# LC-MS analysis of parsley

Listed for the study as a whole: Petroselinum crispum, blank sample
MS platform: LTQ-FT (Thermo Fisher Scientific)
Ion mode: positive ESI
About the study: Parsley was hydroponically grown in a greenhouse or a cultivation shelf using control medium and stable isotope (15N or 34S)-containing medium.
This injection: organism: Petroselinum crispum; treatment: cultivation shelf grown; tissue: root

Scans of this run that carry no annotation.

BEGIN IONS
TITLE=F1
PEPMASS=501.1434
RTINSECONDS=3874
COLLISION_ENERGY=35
163.006 21
265.230 5
302.984 28
321.094 41
324.996 14
329.255 10
338.891 43
406.165 5
417.318 7
426.403 5
429.187 5
447.028 8
482.230 17
483.123 100
END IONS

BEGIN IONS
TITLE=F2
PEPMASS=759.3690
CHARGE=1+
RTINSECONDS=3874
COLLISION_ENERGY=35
271.249 10
281.155 24
282.046 11
388.478 51
396.439 12
430.325 11
460.761 10
525.470 10
568.309 13
594.390 22
612.322 45
630.322 100
740.908 20
741.602 46
END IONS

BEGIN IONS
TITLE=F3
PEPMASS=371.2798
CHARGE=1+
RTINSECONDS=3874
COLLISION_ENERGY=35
148.031 6
174.161 5
204.060 5
214.144 5
270.307 6
286.265 61
287.294 17
312.302 15
313.377 8
325.290 9
329.343 9
337.320 11
354.316 100
355.336 34
END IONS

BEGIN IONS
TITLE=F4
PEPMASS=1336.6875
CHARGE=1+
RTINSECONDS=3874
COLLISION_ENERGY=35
766.796 27
1161.061 23
1174.762 76
1208.045 65
1260.781 53
1318.076 42
1318.967 100
END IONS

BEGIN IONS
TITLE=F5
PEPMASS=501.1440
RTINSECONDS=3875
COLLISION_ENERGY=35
145.060 6
159.043 6
163.008 22
297.234 5
302.915 23
319.017 6
321.158 29
324.838 29
338.896 63
427.523 10
436.752 12
457.425 5
482.847 100
491.942 7
END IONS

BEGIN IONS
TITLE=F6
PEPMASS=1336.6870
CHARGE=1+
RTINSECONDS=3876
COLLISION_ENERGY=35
408.933 34
794.439 44
858.286 40
976.400 43
1202.307 100
END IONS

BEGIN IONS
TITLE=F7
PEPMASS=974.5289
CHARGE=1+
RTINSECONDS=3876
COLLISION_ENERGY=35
371.655 24
478.352 63
571.063 37
689.406 25
701.146 23
744.451 27
745.864 62
754.622 28
767.493 58
842.866 46
845.808 48
874.995 26
956.352 100
962.115 80
END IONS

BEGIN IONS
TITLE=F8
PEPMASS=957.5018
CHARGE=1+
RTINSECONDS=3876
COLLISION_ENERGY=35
456.374 30
473.362 32
529.179 68
637.641 40
639.045 56
674.245 56
805.664 41
809.726 71
810.466 51
820.648 27
882.973 30
913.053 79
924.872 25
939.516 100
END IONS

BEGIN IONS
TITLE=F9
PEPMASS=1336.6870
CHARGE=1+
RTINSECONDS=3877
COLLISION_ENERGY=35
405.312 85
904.689 85
1035.197 16
1289.795 100
1318.446 55
END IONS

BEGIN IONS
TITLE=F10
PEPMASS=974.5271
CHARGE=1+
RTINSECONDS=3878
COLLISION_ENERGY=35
449.467 29
456.512 72
570.796 33
580.143 63
595.542 31
596.390 18
637.698 39
678.319 18
772.834 25
827.409 26
840.488 100
845.213 23
927.644 21
956.350 73
END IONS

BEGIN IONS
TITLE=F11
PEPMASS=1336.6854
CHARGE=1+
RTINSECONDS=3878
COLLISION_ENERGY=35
1165.830 84
1310.428 100
1319.548 65
END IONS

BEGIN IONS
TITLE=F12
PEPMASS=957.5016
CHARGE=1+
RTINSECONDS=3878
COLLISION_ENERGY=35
381.135 64
468.540 35
492.232 24
521.729 29
553.378 32
586.198 38
809.473 27
810.573 66
828.612 43
835.888 28
897.427 76
912.368 46
921.663 57
939.574 100
END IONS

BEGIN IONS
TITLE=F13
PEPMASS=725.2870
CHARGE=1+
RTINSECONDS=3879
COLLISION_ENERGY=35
270.194 4
277.245 1
364.432 1
398.177 2
509.454 2
527.326 7
578.354 18
596.351 100
707.528 3
END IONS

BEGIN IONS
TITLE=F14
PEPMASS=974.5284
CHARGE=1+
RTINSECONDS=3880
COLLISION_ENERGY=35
438.488 53
501.194 44
654.398 50
661.659 49
670.563 89
718.452 50
753.352 46
762.708 69
804.234 63
826.527 74
859.594 54
937.609 62
939.692 70
960.265 100
END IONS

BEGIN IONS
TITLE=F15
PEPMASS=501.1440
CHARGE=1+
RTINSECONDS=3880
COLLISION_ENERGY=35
162.962 11
303.264 10
304.230 8
320.938 17
322.001 30
325.081 9
326.060 14
339.216 15
339.982 24
437.408 7
466.404 9
483.159 20
484.071 100
484.930 7
END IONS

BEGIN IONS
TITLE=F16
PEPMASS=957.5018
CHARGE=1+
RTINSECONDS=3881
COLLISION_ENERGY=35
526.472 32
615.548 18
626.932 27
644.632 25
650.958 18
653.250 42
766.632 18
775.400 16
810.788 55
811.677 20
812.542 16
839.808 23
883.636 16
940.676 100
END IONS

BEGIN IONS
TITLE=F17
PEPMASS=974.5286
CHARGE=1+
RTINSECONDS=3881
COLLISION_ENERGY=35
377.135 25
481.060 27
586.461 51
683.572 60
767.582 35
772.492 100
780.959 26
794.724 24
858.030 26
885.237 35
892.632 29
901.540 24
907.884 30
931.350 30
END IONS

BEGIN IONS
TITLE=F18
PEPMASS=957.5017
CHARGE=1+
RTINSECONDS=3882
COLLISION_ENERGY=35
501.406 58
520.698 37
555.625 60
582.313 45
609.343 63
632.138 44
683.635 53
778.984 76
793.526 41
878.499 35
884.722 100
904.560 99
928.164 42
940.190 65
END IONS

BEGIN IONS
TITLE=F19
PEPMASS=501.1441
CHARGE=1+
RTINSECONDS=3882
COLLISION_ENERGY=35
162.893 22
243.034 5
286.232 6
303.725 21
320.918 30
321.952 28
325.821 19
338.874 22
339.932 22
427.807 6
466.306 16
483.278 32
484.074 100
492.880 5
END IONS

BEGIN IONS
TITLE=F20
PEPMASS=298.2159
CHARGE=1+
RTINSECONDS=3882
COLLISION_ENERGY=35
130.033 6
134.017 11
148.084 11
160.118 11
162.150 3
172.136 5
174.026 100
186.050 30
188.095 3
200.086 12
214.073 11
228.210 5
256.306 17
280.342 9
END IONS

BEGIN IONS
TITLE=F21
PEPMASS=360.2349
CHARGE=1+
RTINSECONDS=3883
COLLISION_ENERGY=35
298.249 100
341.295 3
342.169 5
343.294 2
351.299 1
END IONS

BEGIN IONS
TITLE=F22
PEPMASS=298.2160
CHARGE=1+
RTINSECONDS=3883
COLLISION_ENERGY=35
130.018 5
134.030 11
148.092 12
159.975 11
162.069 3
172.061 5
174.052 100
186.087 31
188.096 3
200.128 12
214.162 11
227.999 5
256.201 15
280.274 9
END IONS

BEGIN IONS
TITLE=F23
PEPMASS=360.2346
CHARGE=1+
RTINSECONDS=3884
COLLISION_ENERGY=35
298.268 100
341.266 2
342.278 4
343.333 1
END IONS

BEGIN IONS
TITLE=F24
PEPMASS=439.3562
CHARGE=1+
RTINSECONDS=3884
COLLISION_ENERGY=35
189.067 7
191.241 100
201.215 11
203.205 39
205.248 9
217.212 19
231.277 7
245.309 10
247.185 12
249.151 15
261.236 7
379.148 10
393.363 36
421.365 11
END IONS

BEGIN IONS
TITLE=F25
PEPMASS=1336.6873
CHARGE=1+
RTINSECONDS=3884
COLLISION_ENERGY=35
380.207 41
705.244 100
1055.836 37
1273.013 25
1290.191 85
END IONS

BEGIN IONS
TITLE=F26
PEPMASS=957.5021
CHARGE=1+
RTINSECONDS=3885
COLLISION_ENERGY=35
290.272 20
316.312 24
413.312 18
494.522 8
520.489 9
617.466 20
631.188 8
785.638 18
812.355 39
830.827 17
862.156 41
905.449 14
936.136 100
940.665 47
END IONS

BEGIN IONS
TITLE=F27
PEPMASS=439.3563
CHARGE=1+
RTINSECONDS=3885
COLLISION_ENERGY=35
189.105 7
191.225 100
201.181 11
203.172 40
205.238 8
217.240 18
231.193 8
245.305 11
247.145 12
249.157 15
261.280 6
379.143 8
393.387 34
421.370 13
END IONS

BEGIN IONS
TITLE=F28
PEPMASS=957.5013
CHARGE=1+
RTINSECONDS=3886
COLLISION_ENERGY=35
380.264 30
461.367 25
626.234 36
680.680 29
719.607 22
829.605 16
832.519 36
886.600 26
894.928 28
899.065 21
922.764 22
940.076 26
941.305 100
943.877 37
END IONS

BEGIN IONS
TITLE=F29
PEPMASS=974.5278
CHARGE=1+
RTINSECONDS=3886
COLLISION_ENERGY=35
381.113 25
439.442 34
469.289 22
498.591 37
500.041 20
542.571 19
547.076 19
557.138 44
602.715 49
668.653 20
724.989 53
725.899 29
779.814 33
958.070 100
END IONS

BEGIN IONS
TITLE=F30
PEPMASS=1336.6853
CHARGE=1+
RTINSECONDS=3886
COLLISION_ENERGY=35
379.972 100
1015.027 33
END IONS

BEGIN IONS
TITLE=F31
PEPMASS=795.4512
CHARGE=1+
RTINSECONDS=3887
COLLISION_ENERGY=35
359.393 51
416.420 32
486.479 43
512.555 93
523.288 38
605.084 48
635.421 28
648.271 100
691.283 62
719.976 52
735.769 60
745.190 41
746.025 75
777.569 44
END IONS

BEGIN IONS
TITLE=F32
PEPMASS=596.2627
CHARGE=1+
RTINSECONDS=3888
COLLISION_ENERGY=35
257.162 1
363.280 10
435.372 9
466.318 2
467.373 3
477.427 1
489.187 2
520.408 6
521.406 4
546.346 1
552.411 22
564.264 100
577.396 2
578.405 4
END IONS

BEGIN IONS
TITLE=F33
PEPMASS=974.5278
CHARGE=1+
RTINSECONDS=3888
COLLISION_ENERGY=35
353.356 51
404.424 38
439.123 47
501.335 46
519.135 22
590.224 32
683.970 24
757.331 100
793.029 28
913.542 26
956.775 21
958.060 32
958.901 33
959.988 44
END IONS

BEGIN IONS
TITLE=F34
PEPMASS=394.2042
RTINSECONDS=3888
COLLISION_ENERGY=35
129.013 2
136.084 6
241.130 15
256.227 2
269.329 2
275.130 21
276.242 2
296.182 2
304.214 2
330.236 6
331.764 3
348.245 16
358.357 2
376.246 100
END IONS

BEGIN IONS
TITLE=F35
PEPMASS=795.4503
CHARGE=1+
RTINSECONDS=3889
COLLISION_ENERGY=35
355.362 66
465.166 76
477.448 55
558.363 36
583.542 43
593.081 47
648.301 100
649.589 68
666.406 40
710.958 39
749.434 37
763.563 89
773.065 37
778.344 68
END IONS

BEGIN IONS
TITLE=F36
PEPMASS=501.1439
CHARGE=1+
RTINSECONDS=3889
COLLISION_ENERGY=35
308.171 50
339.040 17
341.026 19
356.380 13
373.416 12
374.388 11
429.820 17
438.784 37
442.041 12
484.692 100
485.468 43
486.429 12
493.189 20
494.303 43
END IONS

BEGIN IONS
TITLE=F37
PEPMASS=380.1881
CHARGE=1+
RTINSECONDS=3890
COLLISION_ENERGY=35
122.004 24
129.000 11
143.135 6
175.958 7
181.054 6
241.227 100
259.259 6
273.119 31
275.212 75
293.349 6
316.316 6
334.345 15
361.395 10
362.313 76
END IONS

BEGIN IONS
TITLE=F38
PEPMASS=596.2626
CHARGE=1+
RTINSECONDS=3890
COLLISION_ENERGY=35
363.281 8
435.330 9
466.302 1
489.303 2
520.289 3
521.422 5
552.441 15
564.302 100
577.308 3
578.426 5
END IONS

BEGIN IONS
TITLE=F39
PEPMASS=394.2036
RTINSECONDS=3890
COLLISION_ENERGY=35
118.036 1
128.996 3
135.989 5
181.039 1
238.167 2
241.192 14
275.194 15
302.234 2
320.187 1
330.210 4
332.321 4
348.186 17
350.205 2
376.202 100
END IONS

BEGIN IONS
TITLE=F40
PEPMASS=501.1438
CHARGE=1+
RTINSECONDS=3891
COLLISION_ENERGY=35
307.977 34
320.744 16
322.943 19
341.058 29
426.453 14
429.810 48
438.724 42
442.745 13
456.925 20
459.429 14
484.589 100
485.454 83
486.468 14
493.908 20
END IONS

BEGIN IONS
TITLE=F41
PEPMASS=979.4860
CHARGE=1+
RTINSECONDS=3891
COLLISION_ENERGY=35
347.179 26
365.213 2
407.283 11
431.220 36
443.288 5
461.309 24
479.238 5
505.402 2
523.202 100
541.260 34
845.704 20
887.472 2
935.918 1
961.639 3
END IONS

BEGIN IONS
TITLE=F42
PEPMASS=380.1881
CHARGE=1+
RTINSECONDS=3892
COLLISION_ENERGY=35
121.965 23
128.977 9
129.915 3
143.076 8
175.931 6
181.174 5
241.202 100
259.220 3
273.145 30
275.250 70
316.296 7
334.298 11
361.655 11
362.289 69
END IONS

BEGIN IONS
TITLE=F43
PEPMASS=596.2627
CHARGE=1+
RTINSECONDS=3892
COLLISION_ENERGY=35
363.283 16
364.263 3
435.234 12
436.299 4
467.391 5
468.380 3
520.588 2
521.351 7
552.366 15
553.428 4
564.269 100
565.281 47
578.380 7
579.241 3
END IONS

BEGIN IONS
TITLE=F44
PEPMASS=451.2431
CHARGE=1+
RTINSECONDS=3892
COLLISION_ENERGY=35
162.033 9
272.285 11
273.262 17
275.203 9
291.150 35
305.198 89
401.269 39
415.386 17
416.410 12
417.293 48
419.298 49
432.302 28
433.348 100
434.437 10
END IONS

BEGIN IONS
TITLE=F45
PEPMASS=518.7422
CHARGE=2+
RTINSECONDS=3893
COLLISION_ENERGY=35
271.058 73
290.194 18
344.643 18
347.305 15
454.899 16
474.421 63
483.577 26
486.242 21
487.434 18
491.368 19
500.141 100
501.424 65
504.237 21
509.545 29
END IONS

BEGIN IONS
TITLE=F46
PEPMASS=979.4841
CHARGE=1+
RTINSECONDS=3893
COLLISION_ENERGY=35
347.191 13
365.218 6
379.367 2
407.158 11
431.282 37
443.311 8
461.258 33
479.309 6
505.432 2
523.274 100
541.312 28
651.542 2
845.633 24
961.608 3
END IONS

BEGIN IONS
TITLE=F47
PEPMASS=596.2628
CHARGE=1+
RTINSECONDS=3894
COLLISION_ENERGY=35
363.282 11
364.325 3
435.253 13
436.196 3
467.224 6
520.508 4
521.395 6
535.394 3
552.409 11
553.420 5
564.219 100
565.376 48
578.304 8
579.386 3
END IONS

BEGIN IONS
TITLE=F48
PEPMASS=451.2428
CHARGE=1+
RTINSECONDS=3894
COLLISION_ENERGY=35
273.222 19
275.239 12
291.202 29
304.271 36
305.165 82
391.369 14
401.467 18
415.297 18
416.364 11
417.322 31
419.213 37
432.368 29
433.316 100
442.393 8
END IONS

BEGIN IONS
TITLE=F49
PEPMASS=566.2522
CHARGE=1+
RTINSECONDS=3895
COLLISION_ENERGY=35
178.991 14
259.135 32
273.116 11
316.251 12
401.290 21
404.390 16
419.274 96
420.280 31
437.221 93
438.231 18
473.253 15
491.292 26
548.271 100
549.345 43
END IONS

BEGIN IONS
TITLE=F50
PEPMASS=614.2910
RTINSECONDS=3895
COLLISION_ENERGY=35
234.057 13
307.356 24
449.119 14
467.252 79
541.274 20
549.499 16
567.897 17
569.609 16
581.293 13
582.383 32
591.447 14
595.488 68
596.444 100
604.495 15
END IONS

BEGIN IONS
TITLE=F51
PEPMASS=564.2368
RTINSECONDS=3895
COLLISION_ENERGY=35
177.076 3
234.168 5
257.192 8
289.277 7
305.238 3
332.055 3
365.329 2
386.256 3
389.392 2
417.269 21
435.291 100
489.301 17
527.065 2
546.215 23
END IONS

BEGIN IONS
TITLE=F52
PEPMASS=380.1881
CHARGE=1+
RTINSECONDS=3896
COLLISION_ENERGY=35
241.104 24
242.242 12
259.280 8
264.208 17
267.107 8
275.171 8
282.217 11
293.230 11
310.041 11
321.331 11
334.302 61
335.275 32
362.281 51
363.314 100
END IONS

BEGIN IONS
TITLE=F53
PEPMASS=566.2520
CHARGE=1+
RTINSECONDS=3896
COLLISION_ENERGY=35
179.067 10
259.151 33
316.364 11
401.277 17
404.298 11
419.300 100
420.336 34
437.182 79
438.258 17
473.348 12
491.273 31
492.326 11
548.370 88
549.335 40
END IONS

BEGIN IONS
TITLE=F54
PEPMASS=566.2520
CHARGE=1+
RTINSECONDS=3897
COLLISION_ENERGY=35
259.145 4
260.159 3
274.116 3
403.424 3
419.235 3
420.261 12
421.288 100
437.393 3
438.289 10
439.244 23
492.327 3
493.287 9
549.360 15
550.343 10
END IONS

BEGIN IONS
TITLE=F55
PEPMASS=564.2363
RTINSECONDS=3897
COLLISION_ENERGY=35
234.199 7
257.282 9
274.199 2
289.152 8
305.258 7
332.045 5
386.354 4
417.349 22
435.248 100
489.190 20
490.382 2
545.330 4
546.317 17
547.463 3
END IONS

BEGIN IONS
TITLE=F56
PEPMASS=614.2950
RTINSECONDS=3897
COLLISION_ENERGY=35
392.441 31
449.261 26
452.466 17
467.195 100
485.193 17
492.090 16
539.243 21
540.809 17
549.620 21
564.301 56
570.488 16
581.453 24
595.472 55
596.452 96
END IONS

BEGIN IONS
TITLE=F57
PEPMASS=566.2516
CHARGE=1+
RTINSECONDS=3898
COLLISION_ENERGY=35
259.220 34
271.112 9
291.323 9
316.329 12
334.339 10
401.251 17
404.374 9
419.234 100
436.429 20
437.288 57
473.422 13
491.398 28
547.575 9
548.343 88
END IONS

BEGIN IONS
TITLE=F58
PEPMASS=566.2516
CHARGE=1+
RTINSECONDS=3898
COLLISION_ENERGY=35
179.041 2
259.166 2
260.164 3
274.264 2
336.215 3
419.315 3
420.499 13
421.345 100
438.325 7
439.311 14
492.240 3
493.358 11
549.304 10
550.297 6
END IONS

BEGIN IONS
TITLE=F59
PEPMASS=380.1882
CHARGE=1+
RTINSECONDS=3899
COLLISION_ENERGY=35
122.038 8
253.182 7
259.279 8
263.234 11
264.217 8
281.145 11
306.332 10
323.246 8
334.382 31
335.407 20
339.785 8
345.320 8
362.346 36
363.368 100
END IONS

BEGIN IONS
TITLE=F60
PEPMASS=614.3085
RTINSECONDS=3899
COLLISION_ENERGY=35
392.289 24
434.512 15
467.268 100
485.202 48
492.266 18
539.402 16
564.363 13
567.741 13
570.567 17
581.421 19
582.362 17
595.316 45
596.326 70
604.705 17
END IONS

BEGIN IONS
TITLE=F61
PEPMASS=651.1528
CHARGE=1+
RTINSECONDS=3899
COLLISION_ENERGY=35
183.969 4
271.172 100
403.309 3
433.251 6
475.084 4
501.040 2
519.158 65
521.363 2
565.110 8
587.291 1
588.335 1
618.224 1
632.339 7
633.447 3
END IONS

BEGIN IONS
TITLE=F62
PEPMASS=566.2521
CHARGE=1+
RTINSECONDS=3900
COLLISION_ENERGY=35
178.954 9
259.188 41
291.154 10
316.335 11
334.188 13
401.353 18
404.380 11
419.278 100
436.491 21
437.351 60
473.256 14
491.188 38
547.749 14
548.362 72
END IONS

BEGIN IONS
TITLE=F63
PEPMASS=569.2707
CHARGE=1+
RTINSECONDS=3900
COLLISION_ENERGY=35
179.075 1
274.185 2
336.244 1
403.241 1
404.307 1
421.310 100
422.310 27
438.479 1
439.224 13
440.190 2
493.286 7
494.346 3
550.378 3
551.352 2
END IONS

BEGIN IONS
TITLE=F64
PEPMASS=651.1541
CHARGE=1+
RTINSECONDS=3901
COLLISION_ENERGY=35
184.004 2
271.056 100
312.987 1
403.283 3
433.212 6
475.267 3
501.220 2
519.206 56
521.307 3
565.265 4
618.217 2
632.350 9
633.398 5
635.437 2
END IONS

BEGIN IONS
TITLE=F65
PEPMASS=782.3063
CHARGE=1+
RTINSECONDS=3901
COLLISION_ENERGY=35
277.153 4
285.188 4
302.179 7
327.233 2
359.231 5
377.094 17
488.395 4
506.237 11
560.573 2
578.306 6
635.533 14
653.417 100
707.373 8
764.321 10
END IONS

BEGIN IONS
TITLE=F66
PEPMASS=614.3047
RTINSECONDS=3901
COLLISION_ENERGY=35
392.019 25
421.374 13
451.184 12
467.213 100
485.341 38
512.762 9
527.464 11
538.930 25
564.452 29
577.102 12
581.369 19
595.386 34
596.267 87
605.547 15
END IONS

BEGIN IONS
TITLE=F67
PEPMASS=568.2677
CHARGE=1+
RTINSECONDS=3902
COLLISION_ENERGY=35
178.993 1
274.178 2
308.157 1
336.151 2
421.310 100
422.286 36
439.212 13
440.246 3
493.294 7
494.380 3
550.204 2
551.281 2
END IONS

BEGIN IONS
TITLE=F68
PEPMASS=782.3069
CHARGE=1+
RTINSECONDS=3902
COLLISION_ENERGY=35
285.066 3
302.182 11
359.153 9
377.206 19
455.330 3
488.109 5
506.238 27
560.324 3
578.159 16
635.431 10
653.366 100
707.328 9
763.575 6
764.439 8
END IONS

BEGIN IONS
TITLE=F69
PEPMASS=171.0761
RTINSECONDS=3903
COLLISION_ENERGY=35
83.989 3
88.959 79
109.073 6
111.069 19
112.961 8
125.071 8
126.056 5
128.923 20
129.961 100
134.993 3
143.063 37
153.050 53
153.927 6
156.095 6
END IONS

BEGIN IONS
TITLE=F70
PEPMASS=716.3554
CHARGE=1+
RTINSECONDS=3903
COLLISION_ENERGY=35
391.364 3
409.428 15
419.279 8
466.668 2
484.324 2
551.294 2
569.430 100
586.698 4
587.363 30
641.409 13
675.945 1
678.826 2
697.532 2
698.431 8
END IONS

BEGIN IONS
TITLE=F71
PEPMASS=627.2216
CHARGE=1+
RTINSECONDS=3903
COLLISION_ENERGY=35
355.175 15
443.241 38
461.069 32
479.274 14
488.846 11
497.267 16
534.154 11
553.094 12
562.814 19
566.216 23
590.630 17
594.420 13
608.285 100
609.356 88
END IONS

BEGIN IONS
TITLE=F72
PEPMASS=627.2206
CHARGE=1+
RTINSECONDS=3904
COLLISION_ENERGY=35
367.295 9
436.516 10
437.481 13
443.200 42
460.941 30
488.945 9
497.345 28
566.455 17
580.837 9
582.798 10
590.739 10
591.508 11
608.512 100
609.392 28
END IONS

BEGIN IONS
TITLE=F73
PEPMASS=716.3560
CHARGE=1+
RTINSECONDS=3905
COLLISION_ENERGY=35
391.179 1
408.343 3
409.413 13
419.298 8
441.451 2
484.450 2
569.440 100
571.785 2
587.399 32
641.535 14
651.423 2
658.034 2
697.616 3
698.470 3
END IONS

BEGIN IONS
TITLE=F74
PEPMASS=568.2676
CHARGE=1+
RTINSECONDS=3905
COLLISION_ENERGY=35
179.096 2
274.146 3
338.265 2
405.318 2
421.338 33
422.334 100
423.301 95
439.177 4
440.166 11
441.153 8
494.336 8
495.337 6
551.432 3
552.448 3
END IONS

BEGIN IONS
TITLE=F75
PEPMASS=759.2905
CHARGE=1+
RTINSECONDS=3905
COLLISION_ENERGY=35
233.256 2
281.101 2
282.123 2
318.344 3
476.491 1
543.499 1
550.360 2
568.382 4
594.375 10
595.378 2
612.318 34
630.317 100
740.672 2
741.497 4
END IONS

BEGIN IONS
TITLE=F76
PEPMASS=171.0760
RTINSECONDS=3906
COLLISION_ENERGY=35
71.974 10
89.073 76
97.056 5
109.086 8
111.084 10
113.074 6
125.006 10
125.962 10
128.957 24
130.007 100
142.982 29
153.122 47
154.149 14
156.191 5
END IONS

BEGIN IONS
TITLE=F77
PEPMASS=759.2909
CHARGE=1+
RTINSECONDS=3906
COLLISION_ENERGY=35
281.035 1
425.315 1
543.224 1
568.396 4
594.330 10
612.350 27
613.264 1
630.376 100
740.609 1
741.407 5
END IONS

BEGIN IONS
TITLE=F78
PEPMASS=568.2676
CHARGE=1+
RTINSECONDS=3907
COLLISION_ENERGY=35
179.098 2
338.253 2
405.290 3
416.352 2
421.398 35
422.309 92
423.310 100
439.381 3
440.187 9
441.236 9
494.419 9
495.355 10
551.387 3
552.311 5
END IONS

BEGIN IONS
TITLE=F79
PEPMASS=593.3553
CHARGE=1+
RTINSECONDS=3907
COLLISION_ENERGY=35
234.103 100
360.400 4
400.403 3
497.723 2
498.463 3
516.250 4
519.662 3
528.852 7
557.621 2
558.394 6
561.518 4
574.430 4
575.309 17
576.373 4
END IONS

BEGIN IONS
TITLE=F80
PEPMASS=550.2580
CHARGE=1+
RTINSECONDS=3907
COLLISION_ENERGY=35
372.333 5
403.308 9
421.364 8
429.286 3
475.251 8
514.465 1
532.328 100
533.061 2
END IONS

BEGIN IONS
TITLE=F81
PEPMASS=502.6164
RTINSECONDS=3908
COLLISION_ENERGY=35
166.177 39
244.237 27
257.143 8
428.348 8
440.110 12
442.433 8
457.171 19
458.303 15
459.416 13
465.129 14
466.353 12
484.386 100
485.240 15
493.325 20
END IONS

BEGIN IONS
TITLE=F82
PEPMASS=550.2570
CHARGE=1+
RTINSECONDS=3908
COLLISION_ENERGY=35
372.262 5
403.349 10
421.313 10
429.374 4
447.074 2
475.258 6
532.301 100
END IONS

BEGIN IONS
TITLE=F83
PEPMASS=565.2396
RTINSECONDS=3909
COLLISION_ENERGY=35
257.202 11
258.241 4
271.162 24
289.147 9
332.146 3
417.336 14
418.404 9
433.227 9
435.244 100
436.226 41
489.299 15
490.331 8
546.334 11
547.419 6
END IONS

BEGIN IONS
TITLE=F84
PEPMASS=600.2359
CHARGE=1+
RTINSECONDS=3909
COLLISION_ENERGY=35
259.285 19
275.215 100
425.222 5
438.078 5
453.333 36
470.375 8
471.367 14
525.354 7
566.528 9
567.285 37
568.349 15
568.989 4
581.416 12
582.308 44
END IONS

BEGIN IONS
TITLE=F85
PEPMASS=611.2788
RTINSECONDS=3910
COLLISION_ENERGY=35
393.240 9
399.173 12
417.310 4
464.052 5
543.053 5
548.512 5
557.311 6
558.444 4
561.560 6
575.406 33
578.458 11
579.443 11
593.255 100
594.391 3
END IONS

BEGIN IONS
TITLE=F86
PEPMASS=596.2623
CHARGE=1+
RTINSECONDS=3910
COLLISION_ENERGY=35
291.271 4
390.311 1
436.295 5
437.382 4
451.267 8
468.391 3
469.373 5
490.213 2
552.136 2
553.541 2
565.225 100
566.285 53
579.345 4
580.341 5
END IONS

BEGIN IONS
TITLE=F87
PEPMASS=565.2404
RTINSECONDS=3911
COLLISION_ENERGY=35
257.122 11
258.161 3
271.096 20
289.091 8
417.292 14
418.283 8
433.140 8
435.277 100
436.257 36
489.256 12
490.244 9
520.243 3
546.289 9
547.333 6
END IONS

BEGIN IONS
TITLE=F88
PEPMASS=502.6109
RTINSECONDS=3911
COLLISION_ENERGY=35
166.128 49
348.340 16
363.736 10
412.296 12
428.501 19
429.476 11
438.259 15
456.129 12
461.064 14
466.869 10
484.346 100
485.275 22
493.367 23
494.210 14
END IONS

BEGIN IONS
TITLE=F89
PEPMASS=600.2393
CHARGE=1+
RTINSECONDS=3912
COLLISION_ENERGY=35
275.272 100
425.383 6
435.240 3
452.480 6
453.324 29
471.244 12
525.220 7
526.480 4
563.790 5
566.706 6
567.320 26
568.335 12
581.333 5
582.217 42
END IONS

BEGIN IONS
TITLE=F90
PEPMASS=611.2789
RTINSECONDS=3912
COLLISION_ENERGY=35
393.092 11
399.288 12
407.215 4
417.285 5
425.333 6
543.318 5
548.451 10
557.369 8
561.105 7
575.334 49
578.602 6
579.494 8
592.723 21
593.371 100
END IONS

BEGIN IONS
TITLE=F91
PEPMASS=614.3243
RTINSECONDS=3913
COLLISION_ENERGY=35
401.219 16
452.320 14
467.313 37
485.310 13
540.572 11
555.546 14
564.361 38
576.771 17
577.580 18
578.385 12
581.129 34
582.346 52
595.389 100
596.317 78
END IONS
